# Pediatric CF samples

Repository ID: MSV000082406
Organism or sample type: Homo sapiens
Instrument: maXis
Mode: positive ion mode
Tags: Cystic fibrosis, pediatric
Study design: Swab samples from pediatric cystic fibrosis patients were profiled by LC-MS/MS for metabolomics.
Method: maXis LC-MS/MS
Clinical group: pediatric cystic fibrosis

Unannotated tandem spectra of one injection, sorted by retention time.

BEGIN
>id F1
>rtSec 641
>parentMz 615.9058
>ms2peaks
133.0788  329
144.0716  204
149.0934  704
163.1067  152
166.0890  170
177.1079  249
188.1018  381
221.1333  183
249.1089  999
283.1706  121
293.1339  915
294.1383  216
295.1481  118
391.1909  262
419.1645  153
513.3918  599
514.3981  244
523.2695  163
557.4163  224
567.3012  300
569.3135  179
611.3242  152
END

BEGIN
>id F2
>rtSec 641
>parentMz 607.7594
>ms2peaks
115.0706  225
117.0868  794
157.1218  228
175.1310  520
233.1691  501
255.1550  178
273.1838  263
291.2137  262
293.1363  176
313.1936  374
331.2007  176
380.2396  263
389.2444  715
408.2566  196
438.2905  218
438.7878  290
447.2909  889
503.3108  321
504.3126  203
505.3318  999
506.3371  211
563.3758  794
END

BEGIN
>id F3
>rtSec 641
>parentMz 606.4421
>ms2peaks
87.0396  194
115.0717  355
117.0873  515
157.1006  216
175.1295  518
233.1700  307
293.1326  219
331.2077  213
387.2429  206
389.2446  645
390.2504  324
409.2619  325
445.2696  189
447.2898  999
503.3211  254
505.3294  575
506.3320  216
561.3594  206
563.3699  504
564.3793  343
603.4274  276
604.4329  185
END

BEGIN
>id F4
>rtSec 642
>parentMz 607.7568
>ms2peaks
115.0725  191
117.0866  520
149.0929  193
175.1290  567
186.1205  217
215.1446  226
233.1742  219
244.1646  308
255.1543  183
273.1781  209
291.2144  342
371.2357  281
380.2440  258
380.7479  222
389.2484  556
390.2523  191
445.2784  260
447.2910  999
448.2972  270
467.3183  210
505.3320  567
563.3721  580
END

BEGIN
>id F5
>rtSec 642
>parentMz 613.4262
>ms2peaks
113.0542  116
133.0815  266
149.0914  717
166.0850  364
177.1082  292
221.1360  207
249.1081  999
250.1107  125
254.1410  122
283.1766  152
293.1360  659
294.1390  126
391.1939  174
513.3906  400
514.3940  190
525.2888  128
557.4211  199
558.4222  142
567.2999  331
569.3080  169
610.0697  131
611.3219  124
END

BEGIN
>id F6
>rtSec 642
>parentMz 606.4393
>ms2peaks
99.0748  244
115.0705  232
117.0879  415
133.0831  332
157.1042  273
175.1291  816
186.1206  333
233.1708  999
291.2137  394
313.1952  270
331.2036  326
380.2430  215
389.2480  516
409.2664  336
438.2832  219
447.2909  832
448.2940  449
467.8115  229
496.3271  231
505.3314  737
563.3716  812
603.4327  226
END

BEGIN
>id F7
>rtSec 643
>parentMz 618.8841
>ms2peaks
133.0821  89
144.0748  62
149.0930  231
150.0973  94
166.0874  97
177.1079  79
188.0993  52
249.1095  381
283.1756  79
284.1741  53
293.1362  342
391.1913  119
513.3945  179
514.3882  69
523.2781  66
557.4222  98
567.3015  112
569.3107  85
611.3271  98
615.6042  51
616.5975  53
618.8841  999
END

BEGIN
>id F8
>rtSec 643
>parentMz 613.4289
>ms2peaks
133.0807  441
149.0934  460
163.1076  166
175.0914  139
177.1089  348
188.1005  239
210.1118  193
221.1358  145
247.0920  151
249.1110  719
293.1369  999
294.1383  269
419.1605  144
513.3935  520
514.3921  329
557.4237  200
567.3024  281
568.3018  144
569.3098  159
609.7452  301
610.0880  202
610.4118  298
END

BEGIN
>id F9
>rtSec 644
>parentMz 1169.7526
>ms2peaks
178.1154  30
233.0900  20
259.1220  20
285.1856  17
453.2281  17
514.1605  21
557.4252  29
558.4215  57
559.4221  40
559.7061  20
629.3391  23
635.3793  18
645.4504  19
689.4791  17
717.4199  17
1147.7760  17
1148.7878  19
1164.8062  72
1165.7991  125
1166.8035  131
1167.8068  59
1169.7537  999
END

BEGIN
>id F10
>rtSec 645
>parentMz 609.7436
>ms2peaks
115.0702  89
117.0888  146
175.1294  301
186.1216  241
255.1570  92
313.2037  88
331.2090  144
371.2409  158
380.2491  185
389.2535  502
409.2668  133
447.2907  471
448.3001  100
467.3025  151
467.8086  128
503.3234  99
505.3354  340
554.3643  98
563.3727  374
564.3755  121
607.4465  107
609.7431  999
END

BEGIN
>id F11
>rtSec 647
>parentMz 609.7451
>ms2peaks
117.0883  196
175.1310  177
186.1205  248
197.1127  91
215.1196  89
233.1717  211
291.2108  169
331.2073  146
380.2440  166
389.2450  411
409.2697  140
438.2869  176
447.2904  404
448.2966  100
467.3069  114
496.3223  100
505.3311  350
506.3419  95
561.3524  118
563.3687  267
607.4661  286
609.7430  999
END

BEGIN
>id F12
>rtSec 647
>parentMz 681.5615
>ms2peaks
99.0399  29
131.0646  22
133.0819  101
149.0932  107
177.1082  40
221.1377  24
243.0982  25
249.1087  128
283.2552  54
284.2639  100
293.1334  49
337.1030  430
338.1071  68
365.1337  902
366.1379  202
367.1515  23
485.3958  33
513.3879  60
557.4051  24
655.3442  23
679.5432  66
681.5609  999
END

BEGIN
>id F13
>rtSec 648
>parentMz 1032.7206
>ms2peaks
133.0839  182
177.1086  253
219.1185  116
221.1383  70
233.0963  482
249.1148  98
277.1224  92
309.1946  91
497.2668  131
513.3882  197
557.4186  808
558.4221  312
559.4271  159
585.3115  210
601.4416  103
645.4771  101
690.5128  95
748.5866  106
1015.7029  166
1016.7009  75
1017.7046  124
1032.7184  999
END

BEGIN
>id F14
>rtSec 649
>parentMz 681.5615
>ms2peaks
127.0674  17
133.0816  46
149.0947  45
177.1104  30
243.1006  21
283.2580  39
284.2652  38
291.1843  18
293.1370  28
323.1920  18
337.1035  387
338.1021  66
343.2194  23
365.1341  830
366.1394  178
367.1442  40
401.2296  31
679.4476  17
679.5447  68
681.5629  999
END

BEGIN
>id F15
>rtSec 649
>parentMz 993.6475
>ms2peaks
133.0811  78
187.1495  24
210.1247  31
221.1369  24
238.1884  26
283.2583  28
309.2802  29
491.3898  31
513.4005  43
542.2907  31
557.4167  111
558.4219  107
646.5046  31
955.0763  27
972.6677  58
988.6843  26
989.6885  108
990.6275  25
990.7092  109
991.6086  123
991.7079  35
993.6425  999
END

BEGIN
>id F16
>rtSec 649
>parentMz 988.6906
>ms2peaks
89.0563  116
133.0832  257
145.0449  100
177.1117  148
189.0734  140
219.1259  87
233.0998  266
234.1007  108
277.1262  271
365.1755  143
513.3921  230
541.2842  311
557.4167  839
558.4250  329
601.4523  89
733.5106  103
902.6152  85
903.1162  83
904.1289  93
971.6651  279
972.6860  157
988.6851  999
END

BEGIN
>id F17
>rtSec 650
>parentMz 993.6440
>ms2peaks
133.0806  92
177.1080  52
178.1101  56
186.1208  45
189.0682  40
298.1709  38
321.1561  35
344.2224  34
425.3615  45
485.3201  40
514.3876  43
557.4134  71
558.4233  82
601.4462  39
656.9545  39
988.7356  35
989.6931  168
989.7926  38
990.7100  106
991.5936  121
991.6924  52
993.6525  999
END

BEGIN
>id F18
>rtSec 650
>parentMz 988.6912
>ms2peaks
133.0826  364
177.1038  186
233.0963  165
247.0977  110
259.1183  156
277.1342  220
362.9355  105
497.2576  105
513.4099  236
541.2828  324
557.4185  999
558.4162  362
559.4420  142
601.4333  103
645.4558  119
689.5037  169
902.6271  149
903.6337  130
971.6817  285
985.7452  118
986.7206  125
988.6787  895
END

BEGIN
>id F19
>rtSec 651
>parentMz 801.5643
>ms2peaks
115.0715  205
117.0861  999
157.1172  456
175.1291  405
177.1109  248
186.1240  284
215.1421  295
233.1681  922
291.2119  264
302.2028  261
409.2625  222
438.2824  234
447.2842  200
505.3380  339
563.3780  264
679.4681  215
737.5013  321
797.6440  296
798.6613  212
799.5514  391
799.6298  227
801.5525  644
END

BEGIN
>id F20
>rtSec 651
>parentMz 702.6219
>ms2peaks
149.0957  29
149.1281  32
161.1272  23
177.1075  29
217.1615  20
249.1049  34
307.2599  30
309.2757  999
310.2802  207
311.2910  276
312.2976  32
365.1347  38
414.2988  95
447.3136  24
699.5328  30
700.4770  23
702.6176  26
END

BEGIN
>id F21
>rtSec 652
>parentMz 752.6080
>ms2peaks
140.1067  43
184.0688  50
207.0898  34
227.1976  79
309.2784  36
310.2879  62
311.2646  38
311.2945  176
312.2970  63
461.2903  49
513.3933  104
514.3716  34
575.3581  34
685.4736  35
697.4733  48
748.6560  59
749.4471  42
749.5974  73
750.4554  150
750.5853  90
750.9657  82
752.6060  999
END

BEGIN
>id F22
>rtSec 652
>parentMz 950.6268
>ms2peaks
113.0537  85
133.0794  118
161.1315  113
166.0824  103
254.1390  92
291.1495  88
309.2774  152
329.2916  109
338.1124  103
365.1347  107
425.3830  134
575.3607  92
736.5618  100
946.6678  139
946.7214  148
947.6609  179
948.5914  94
948.6558  130
948.7017  139
948.7700  105
949.0804  155
950.6266  999
END

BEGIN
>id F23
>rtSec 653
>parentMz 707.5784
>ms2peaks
267.0914  23
293.1361  30
307.2650  29
309.2751  86
310.2786  109
311.2919  250
312.3006  61
365.1331  414
366.1331  90
367.1573  26
414.2950  72
454.2812  46
475.3513  52
557.4166  25
575.3636  29
643.3683  23
643.4307  41
644.4341  27
705.4279  31
705.5250  47
705.5786  39
707.5753  999
END

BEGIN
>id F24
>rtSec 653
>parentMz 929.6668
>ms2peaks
99.0742  146
101.0916  200
115.0689  211
117.0875  274
157.1196  195
175.1316  311
215.1593  161
233.1746  280
244.1618  354
264.1765  153
291.2158  199
302.2001  279
621.4177  297
737.5063  235
795.5578  178
796.5503  141
925.6690  212
926.6968  285
927.1944  379
927.6656  285
928.1616  219
929.6666  999
END

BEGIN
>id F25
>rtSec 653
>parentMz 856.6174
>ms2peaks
101.0195  128
145.0458  363
175.1296  334
177.1146  134
189.0724  173
233.0999  416
277.1259  269
321.1515  329
365.1746  130
409.2029  679
447.2815  137
513.3955  855
514.3965  128
515.3967  116
557.4175  999
558.4196  352
621.4211  118
839.5872  191
840.5847  239
853.6329  159
854.6374  233
856.6116  533
END

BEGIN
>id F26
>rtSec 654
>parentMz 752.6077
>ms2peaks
119.0846  49
124.0815  54
161.1100  46
167.1287  48
177.1121  102
184.0748  98
227.1977  364
267.1145  48
309.2793  90
310.2806  74
311.2897  120
312.2918  131
348.3876  47
411.2801  48
438.3077  48
465.3325  50
686.4946  67
749.5782  84
750.4585  95
750.5963  48
750.9747  134
752.6071  999
END

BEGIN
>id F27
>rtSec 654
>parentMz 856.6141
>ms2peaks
117.0857  195
133.0818  275
145.0452  184
175.1289  236
177.1107  236
189.0725  271
233.0986  614
233.1696  218
249.1047  181
277.1258  437
291.2172  196
309.2726  237
321.1508  241
409.2046  612
513.3905  744
514.3963  303
557.4186  999
558.4190  493
839.5890  329
853.6362  195
854.6420  245
856.6180  880
END

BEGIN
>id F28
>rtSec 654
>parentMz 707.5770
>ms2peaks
149.0947  26
177.1072  33
184.0719  30
227.1967  39
249.1122  37
255.2325  28
307.2582  31
308.2655  26
309.2751  74
310.2813  75
311.2909  307
312.2924  115
365.1366  471
366.1414  135
414.2983  75
423.3529  28
643.4282  36
704.5058  26
704.5494  42
705.5138  38
705.5744  45
707.5782  999
END

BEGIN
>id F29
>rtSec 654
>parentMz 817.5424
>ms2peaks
237.1075  19
277.1263  20
283.2016  21
308.2835  17
365.1295  21
365.1761  25
366.1334  22
429.2301  20
505.3900  22
506.3887  19
513.3982  23
514.3994  39
557.4128  21
558.4288  31
573.4172  17
635.5759  22
700.5756  19
813.6500  38
814.5801  26
814.6582  65
815.5869  44
817.5411  999
END

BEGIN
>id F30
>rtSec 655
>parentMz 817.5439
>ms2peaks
87.0865  17
99.0376  22
144.0797  15
189.0769  14
189.1577  16
233.0992  22
283.2604  28
295.1617  17
309.2804  32
365.1349  24
389.2077  13
501.3819  46
514.3942  21
515.3940  20
557.4199  20
558.4153  19
685.4830  23
813.5817  19
814.6498  34
815.5858  30
815.6566  13
817.5442  999
END

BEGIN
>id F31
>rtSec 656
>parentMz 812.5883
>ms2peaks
133.0827  153
145.0450  213
149.0938  148
177.1072  169
184.0706  418
189.0710  257
233.0998  407
234.1003  178
249.1104  161
277.1260  548
283.2629  192
321.1482  175
365.1789  764
366.1795  161
513.3942  753
514.3937  432
557.4202  999
558.4345  385
559.4213  150
809.6024  323
810.6113  212
812.5967  397
END

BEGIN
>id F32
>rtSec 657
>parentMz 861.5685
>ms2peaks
117.0894  99
201.1584  100
215.1553  117
215.1767  119
233.1133  97
245.1689  126
283.2580  157
313.1907  150
337.0969  96
389.2437  159
409.2104  113
438.2956  229
467.3077  137
505.3357  194
521.3944  89
545.4225  151
583.9028  124
737.5131  118
745.4841  128
859.6024  204
859.6418  200
861.5707  999
END

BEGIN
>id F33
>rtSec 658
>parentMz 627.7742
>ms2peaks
115.0720  310
117.0863  940
157.1205  335
175.1286  999
233.0732  321
233.1734  348
234.1769  182
273.1853  308
283.2587  236
291.2140  255
343.2229  215
371.2377  270
389.2522  657
447.2931  671
496.3316  187
505.3338  754
506.3357  243
563.3705  541
564.3742  358
621.4161  790
622.4232  333
625.4733  458
END

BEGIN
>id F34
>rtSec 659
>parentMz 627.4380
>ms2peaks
117.0866  571
157.1188  597
175.1309  547
186.1190  319
233.1714  510
244.1632  414
307.2622  246
313.1977  203
331.2031  380
389.2513  620
429.2733  319
447.2902  953
448.2903  206
467.8085  236
503.3244  271
505.3293  999
506.3364  292
561.3568  380
563.3736  826
621.4174  746
622.4159  257
625.4728  598
END

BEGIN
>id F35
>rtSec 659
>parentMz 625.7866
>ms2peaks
115.0707  268
117.0867  685
157.1155  499
175.1288  649
186.1200  259
233.1711  944
244.1579  243
273.1864  244
291.2171  284
331.2091  329
371.2381  372
389.2505  679
390.2585  224
400.2522  224
409.2569  233
447.2917  759
448.3041  254
505.3342  999
563.3705  576
564.3699  196
621.4143  398
623.4644  192
END

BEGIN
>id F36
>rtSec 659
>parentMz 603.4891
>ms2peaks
93.0663  30
147.1179  31
209.1207  29
217.1992  30
225.2211  30
227.1966  61
235.1349  30
261.1106  30
283.2681  29
297.2760  85
307.1790  38
317.1649  133
319.1853  999
320.1872  271
321.1883  42
321.2380  194
323.2471  51
365.1321  45
366.1411  40
389.2475  34
601.4666  140
603.4907  455
END

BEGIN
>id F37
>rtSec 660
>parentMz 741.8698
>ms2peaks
115.0718  157
117.0874  455
159.1360  146
175.1266  293
233.1672  319
262.2509  183
269.0977  999
309.2743  420
381.2220  236
438.2826  156
447.2907  260
496.3330  151
505.3279  218
544.5057  192
562.5125  321
563.3745  237
621.4066  278
724.5648  241
737.4932  186
738.4984  151
739.5552  228
739.6060  289
END

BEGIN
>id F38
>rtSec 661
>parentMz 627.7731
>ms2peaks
115.0695  223
117.0867  539
157.1176  430
175.1302  455
186.1218  282
206.1319  176
233.1719  508
273.1825  198
307.2642  193
331.2097  240
389.2503  546
409.2652  191
447.2924  999
448.2926  264
467.3080  220
503.3150  188
505.3333  698
506.3377  289
563.3732  671
564.3715  176
621.4154  512
625.4818  187
END

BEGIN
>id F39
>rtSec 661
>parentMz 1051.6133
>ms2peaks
87.0387  20
131.0627  19
133.0820  20
261.1295  26
309.2724  23
436.0138  26
453.0155  23
509.0968  32
510.0855  48
559.4934  19
597.4557  19
639.2408  19
641.2336  21
706.5272  22
826.4317  44
827.4096  26
957.5882  24
1048.6974  19
1049.5206  21
1049.5911  206
1049.7372  26
1051.6117  999
END

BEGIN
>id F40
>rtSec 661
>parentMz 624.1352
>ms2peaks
117.0858  760
157.1185  337
166.1217  163
175.1281  999
185.1185  175
186.1174  315
215.1442  219
233.1725  535
234.1793  211
291.2153  420
389.2506  676
409.2613  159
447.2925  624
448.2927  161
496.3254  181
505.3323  579
506.3380  264
563.3727  329
564.3743  237
621.4160  530
621.4429  518
622.4382  239
END

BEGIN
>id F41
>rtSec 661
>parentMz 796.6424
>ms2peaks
115.0684  104
117.0858  398
157.1212  207
175.1282  298
184.0674  211
186.1168  109
227.1967  864
233.1717  314
283.2596  278
291.2142  198
313.1948  150
389.2469  117
407.2902  176
447.2875  141
505.3262  246
525.3719  103
621.4224  118
679.4536  96
737.5017  114
794.4853  111
794.6163  101
796.6332  999
END

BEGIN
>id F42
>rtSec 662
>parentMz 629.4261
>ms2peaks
117.0876  415
175.1269  162
186.1212  181
233.1705  290
283.2597  803
307.2621  255
313.1947  228
380.2431  177
380.7442  201
389.2455  561
409.2646  293
438.2832  215
438.7856  176
447.2918  522
448.2947  278
467.3023  208
505.3343  315
506.3365  171
563.3750  404
621.4161  476
627.4709  157
629.4279  999
END

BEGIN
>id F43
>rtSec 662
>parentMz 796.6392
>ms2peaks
108.0798  103
117.0883  252
175.1290  175
177.1056  103
186.1207  111
215.1616  123
227.1947  999
228.2026  143
233.1669  327
283.2601  271
310.2831  138
389.2524  109
425.3079  153
447.2932  187
505.3318  225
563.3735  268
621.4125  243
622.4158  117
679.4606  163
737.4965  139
793.5767  102
796.6327  803
END

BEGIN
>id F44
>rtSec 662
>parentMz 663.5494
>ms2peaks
97.0722  36
109.0970  35
125.0881  29
227.1968  77
250.2559  28
301.1777  27
301.2031  31
309.2752  51
310.2708  35
311.2866  121
312.2998  61
341.2037  31
359.2871  32
365.1286  48
404.2356  40
525.3867  30
578.4562  28
594.5095  107
660.5005  44
661.4783  124
661.5211  84
663.5495  999
END

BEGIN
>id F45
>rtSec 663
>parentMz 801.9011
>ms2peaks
117.0853  999
157.1155  759
175.1274  916
233.1710  598
273.1784  429
291.2099  315
302.2100  385
323.2556  422
389.2459  494
447.2883  687
496.3231  356
505.3292  382
506.3318  375
554.8849  293
563.3829  306
679.4507  365
737.5049  339
738.5103  356
745.4700  434
795.5506  398
798.6400  337
799.6249  558
END

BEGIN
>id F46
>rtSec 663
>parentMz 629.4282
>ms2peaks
117.0861  465
175.1290  515
215.1418  234
233.1714  266
273.1747  179
283.2606  999
284.2638  202
307.2656  182
331.2096  178
380.2422  342
389.2467  491
409.2636  280
438.2834  280
447.2899  673
448.2987  194
467.3096  191
505.3349  558
563.3745  398
621.4176  351
622.4192  283
627.4443  175
629.4268  856
END

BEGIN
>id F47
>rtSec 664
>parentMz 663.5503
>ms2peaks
209.1144  70
227.1960  129
245.2164  29
250.2460  35
279.1530  32
309.2864  70
310.2764  43
311.2523  30
311.2924  262
312.2961  95
320.1948  36
325.1882  40
357.2710  32
365.1346  56
385.2315  29
455.3174  30
594.5023  59
595.4928  31
660.5112  49
661.4635  71
661.5316  36
663.5496  999
END

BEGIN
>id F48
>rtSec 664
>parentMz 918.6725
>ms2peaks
109.0960  224
115.0740  281
157.1175  439
159.1311  205
175.1276  999
233.1717  596
234.1752  400
291.2152  317
309.2758  204
349.2520  402
487.3151  226
505.3333  204
563.3777  210
679.4542  266
854.5914  228
914.6593  204
915.6021  282
915.6470  231
915.6910  223
916.1456  219
916.6115  370
917.1210  862
END

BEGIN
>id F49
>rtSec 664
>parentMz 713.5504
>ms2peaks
149.0918  80
175.1078  77
192.1575  84
228.2009  160
262.2545  72
307.2592  81
309.2567  180
323.2560  259
337.2545  86
338.2510  81
355.2649  120
367.1385  82
577.5594  68
643.5223  123
645.4433  221
646.4454  144
709.5908  234
710.5888  297
711.4666  76
711.5582  149
711.5938  239
713.5504  999
END

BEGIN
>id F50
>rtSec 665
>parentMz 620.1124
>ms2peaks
115.0707  180
117.0862  394
157.1180  144
175.1311  651
211.0936  371
227.1956  123
228.1961  131
233.1728  337
312.3064  102
318.1713  151
333.1998  103
363.2657  131
389.2507  158
395.3645  999
396.3665  332
447.2905  233
505.3305  188
563.3840  107
617.4564  286
617.6162  140
618.4017  107
618.4570  198
END

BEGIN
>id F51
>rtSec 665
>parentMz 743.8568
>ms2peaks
115.0718  106
157.1177  123
175.1281  252
184.0694  113
186.1172  217
195.1435  75
233.1734  263
235.1612  105
273.1812  108
291.2148  137
308.1443  73
309.2759  999
310.2771  141
380.2415  111
447.2917  98
505.3258  123
621.4215  135
679.4572  100
737.4977  97
738.4937  98
740.5981  104
741.5608  259
END

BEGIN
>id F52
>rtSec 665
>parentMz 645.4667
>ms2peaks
97.0984  44
233.0786  77
235.0883  42
283.1666  47
333.1858  42
337.1035  66
340.3164  48
345.1651  42
357.2849  51
361.2012  65
363.2557  56
363.2774  58
364.2716  58
365.2751  53
380.2366  44
481.3177  42
622.3914  41
642.4875  42
642.6124  127
643.4966  113
643.6349  91
645.4614  999
END

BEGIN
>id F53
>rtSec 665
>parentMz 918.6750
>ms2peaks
115.0722  202
117.0870  596
157.1183  331
175.1286  999
186.1190  241
215.1430  230
233.1709  526
291.2131  433
302.2005  198
331.2472  166
349.2585  175
447.2975  211
465.3361  201
679.4694  215
790.5926  178
795.5310  182
854.5968  171
914.6407  204
915.1357  187
915.6861  156
916.6279  275
917.1114  198
END

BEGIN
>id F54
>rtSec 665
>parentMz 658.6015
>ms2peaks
106.0512  47
134.9973  48
201.1599  47
283.2655  82
306.2710  70
307.2752  66
308.2919  67
309.2035  53
309.2758  999
309.3428  70
310.2764  370
311.2903  290
319.1917  71
345.2069  71
345.2408  203
353.3507  61
381.2725  49
401.2288  137
403.2349  76
620.6046  56
655.5338  56
658.6104  85
END

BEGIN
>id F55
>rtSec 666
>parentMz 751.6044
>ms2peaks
133.0796  35
135.1104  43
159.1130  39
175.0971  25
221.1315  40
227.1969  789
228.2075  44
283.2616  50
291.2212  34
309.2758  84
310.2830  69
311.2918  127
315.2858  31
421.2444  30
471.3181  24
747.6062  34
748.5143  63
748.5653  99
748.6573  39
749.5370  59
749.5718  62
751.6027  999
END

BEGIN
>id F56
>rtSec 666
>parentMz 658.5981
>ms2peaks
89.0570  37
133.0799  49
179.0671  47
225.0730  112
283.2542  40
294.2361  54
306.2802  83
309.2762  999
310.2779  277
311.2908  296
319.1845  41
336.3208  39
345.2357  120
347.2161  39
401.2267  96
402.2328  50
403.2440  72
525.3958  43
593.4398  39
594.5239  37
655.5067  50
658.6050  38
END

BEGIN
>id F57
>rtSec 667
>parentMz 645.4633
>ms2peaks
107.0783  85
175.1284  103
233.0769  152
281.2416  125
287.3587  82
310.3137  75
331.1600  81
335.3380  229
337.3552  93
357.2745  104
363.2651  208
364.2565  78
365.1220  74
587.4292  75
628.7634  80
642.4821  94
642.5414  90
642.6260  369
643.4673  311
643.5524  142
643.6275  468
645.4589  999
END

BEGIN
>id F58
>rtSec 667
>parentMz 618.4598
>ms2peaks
115.0710  119
117.0899  132
175.1295  594
176.1326  183
231.1504  119
233.1703  583
255.2306  130
273.1645  128
308.2647  120
311.2870  237
317.1676  154
363.2688  484
389.2690  154
395.3627  999
456.3171  114
465.3426  138
505.3340  138
562.3662  114
615.4672  320
615.5988  342
616.4767  115
616.6055  210
END

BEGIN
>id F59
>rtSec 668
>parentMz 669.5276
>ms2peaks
107.0799  56
186.1203  50
227.2298  47
228.1966  84
233.0736  45
309.2760  90
323.2610  95
325.1996  55
326.1865  65
365.1360  137
366.1525  50
385.2289  46
387.2065  54
389.2254  47
516.8401  64
573.4131  51
619.3899  47
666.5678  169
667.4415  45
667.4844  83
667.5718  175
669.5247  999
END

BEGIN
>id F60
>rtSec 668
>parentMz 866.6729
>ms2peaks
96.0837  76
121.0991  87
175.1235  74
192.1615  69
244.1284  81
249.1716  76
250.9402  71
268.2758  68
283.2635  163
297.2755  86
309.2792  94
323.2593  124
325.2748  105
425.3642  75
435.3568  72
648.3913  76
727.5458  86
813.4088  72
863.6654  187
864.6331  127
864.6912  206
866.6809  999
END
